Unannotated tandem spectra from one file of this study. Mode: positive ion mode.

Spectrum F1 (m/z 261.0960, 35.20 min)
56.965;100 / 96.996;78 / 149.058;77 / 197.063;48 / 157.032;43 / 67.053;30 / 131.049;30 / 215.074;26 / 217.089;23 / 81.069;16 / 145.064;16 / 199.080;15 / 173.024;14 / 79.054;14

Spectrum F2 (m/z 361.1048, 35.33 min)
235.062;100 / 217.051;69 / 215.036;11 / 175.003;9 / 251.052;7 / 236.064;7 / 233.042;5 / 98.960;5 / 243.040;4 / 274.958;4

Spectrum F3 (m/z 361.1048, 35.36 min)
235.062;100 / 217.050;76 / 215.034;14 / 271.103;12 / 253.090;11 / 226.053;10 / 233.041;10 / 325.139;9 / 107.085;8 / 276.085;7 / 298.100;7 / 43.019;7 / 199.993;7 / 146.986;7

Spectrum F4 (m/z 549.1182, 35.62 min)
259.093;100 / 313.012;38 / 549.113;13 / 314.014;5

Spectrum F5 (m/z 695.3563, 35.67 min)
695.356;100 / 173.128;25 / 201.124;12 / 272.161;10 / 628.649;9 / 401.202;9 / 628.987;8 / 201.087;6 / 174.131;4 / 629.318;4 / 86.097;4 / 605.308;4 / 561.957;3 / 689.688;3

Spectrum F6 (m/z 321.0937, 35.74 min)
275.056;100 / 321.093;40 / 202.040;34 / 69.071;30 / 233.151;25 / 201.953;24 / 175.040;22 / 97.101;21 / 43.019;21 / 285.062;20 / 303.074;20 / 133.003;19 / 276.056;15 / 120.076;13

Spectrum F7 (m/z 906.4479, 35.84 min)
906.445;100 / 793.362;11 / 110.070;7 / 724.334;6 / 251.147;4 / 888.432;4 / 878.451;4 / 889.441;3 / 539.767;3 / 574.706;2 / 830.441;2 / 725.343;2 / 324.145;2 / 593.237;2

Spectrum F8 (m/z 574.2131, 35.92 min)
574.212;100 / 559.205;49 / 559.709;22 / 565.705;17 / 550.197;16 / 503.166;14 / 86.096;13 / 110.070;13 / 550.707;12 / 443.165;10 / 387.080;10 / 112.087;9 / 181.062;8 / 399.128;7

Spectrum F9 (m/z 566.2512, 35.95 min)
251.150;100 / 86.096;51 / 437.227;46 / 273.132;42 / 188.041;38 / 166.060;25 / 551.224;25 / 234.122;17 / 453.188;15 / 223.155;14 / 509.693;14 / 551.725;13 / 542.710;12 / 438.229;12

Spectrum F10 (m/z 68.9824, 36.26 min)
65.966;100 / 41.039;47 / 42.035;13

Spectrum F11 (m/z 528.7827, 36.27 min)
86.096;100 / 132.101;35 / 245.186;8 / 87.100;7 / 251.147;6 / 166.060;5

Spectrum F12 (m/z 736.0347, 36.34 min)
736.031;100 / 730.358;37 / 730.697;33 / 731.023;25 / 499.746;10 / 731.359;9 / 655.318;9 / 655.822;8 / 730.026;8 / 175.117;7 / 93.045;7 / 412.257;6 / 419.235;5 / 394.249;5

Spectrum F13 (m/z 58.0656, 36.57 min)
42.034;100 / 58.065;97 / 43.041;52 / 56.051;40

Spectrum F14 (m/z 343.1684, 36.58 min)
343.165;100 / 311.145;16 / 271.148;15 / 71.084;15 / 282.218;13 / 325.162;13 / 325.186;13 / 221.101;13 / 226.922;12 / 165.128;12 / 147.112;12 / 167.013;12 / 85.100;11 / 312.030;11

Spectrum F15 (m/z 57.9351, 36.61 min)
57.935;100 / 42.035;21 / 43.042;18 / 55.932;3

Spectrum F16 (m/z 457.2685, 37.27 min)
457.269;100 / 181.085;90 / 277.192;13 / 418.238;9 / 95.086;9 / 95.048;9 / 182.094;8 / 166.062;8 / 439.255;8 / 281.170;8 / 286.067;8 / 278.188;7 / 241.106;6 / 137.059;6

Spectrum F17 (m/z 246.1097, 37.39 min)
161.004;100 / 128.872;30 / 105.070;28 / 156.868;18 / 68.942;16 / 59.050;15 / 202.029;14 / 171.855;14 / 162.006;14 / 187.057;13 / 172.860;11 / 112.077;11 / 142.074;10 / 175.117;8

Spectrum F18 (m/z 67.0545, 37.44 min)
67.053;100 / 41.038;36 / 40.017;6

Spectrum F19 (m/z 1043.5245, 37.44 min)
1043.522;100 / 954.477;16 / 1039.978;13 / 1014.706;12 / 944.441;11 / 580.318;11 / 985.207;10 / 951.235;10 / 937.459;8 / 1025.503;8 / 1026.853;8 / 950.866;8 / 575.303;7 / 184.112;7

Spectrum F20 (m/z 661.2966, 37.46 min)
173.127;100 / 661.294;37 / 201.121;36 / 86.098;31 / 175.116;28 / 401.195;17 / 634.469;15 / 594.586;15 / 516.199;15 / 142.110;15 / 479.212;15 / 655.614;15 / 609.228;14 / 655.648;14

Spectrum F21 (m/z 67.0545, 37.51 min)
40.019;100 / 41.040;50 / 65.038;25

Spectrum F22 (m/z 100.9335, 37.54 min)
72.937;100 / 55.934;23 / 44.050;10

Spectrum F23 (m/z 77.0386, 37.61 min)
46.987;100 / 51.023;63 / 58.994;25

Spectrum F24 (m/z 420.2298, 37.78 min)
295.142;100 / 420.228;14 / 296.142;12 / 325.017;7 / 126.090;7 / 70.066;6 / 173.054;6 / 56.051;6 / 69.071;6 / 219.173;6 / 245.111;5 / 350.763;4 / 147.115;4 / 159.120;4

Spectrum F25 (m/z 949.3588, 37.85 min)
486.172;100 / 310.142;18 / 856.773;9 / 892.656;7 / 763.959;7 / 487.168;6 / 939.667;6 / 904.073;6 / 623.229;6 / 815.509;5 / 888.634;5 / 773.310;4 / 687.931;4 / 825.426;4

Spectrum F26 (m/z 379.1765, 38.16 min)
121.065;100 / 123.043;98 / 361.165;92 / 191.080;91 / 331.298;84 / 273.111;82 / 113.058;78 / 247.091;61 / 271.237;61 / 227.105;59 / 262.113;59 / 165.049;58 / 70.073;57 / 218.040;57

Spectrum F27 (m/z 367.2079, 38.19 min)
367.205;100 / 99.043;25 / 253.103;24 / 209.122;23 / 143.119;23 / 183.095;22 / 197.130;21 / 138.057;20 / 269.188;18 / 147.078;17 / 208.143;17 / 121.100;17 / 60.055;17 / 100.111;15

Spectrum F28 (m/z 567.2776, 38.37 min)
391.245;100 / 567.279;44 / 393.174;11 / 392.248;10 / 529.668;10 / 205.091;10 / 415.194;8 / 557.257;7 / 359.213;6 / 317.098;6 / 508.662;6 / 156.982;5 / 245.171;5 / 305.066;5

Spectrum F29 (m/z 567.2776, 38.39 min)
391.241;100 / 567.280;24 / 261.049;18 / 188.124;12 / 173.125;10 / 116.032;10 / 317.097;9 / 382.213;9 / 392.246;7 / 133.062;7 / 249.180;7 / 520.893;7 / 301.102;7 / 358.151;6

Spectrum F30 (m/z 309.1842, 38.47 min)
171.077;100 / 211.054;99 / 43.017;79 / 135.078;68 / 291.214;66 / 93.068;55 / 121.062;55 / 263.122;54 / 217.082;50 / 187.109;48 / 213.126;45 / 167.083;45 / 109.100;39 / 217.111;39

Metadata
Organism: Homo sapiens
Acquired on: 6545 Q-TOF LC/MS
Project: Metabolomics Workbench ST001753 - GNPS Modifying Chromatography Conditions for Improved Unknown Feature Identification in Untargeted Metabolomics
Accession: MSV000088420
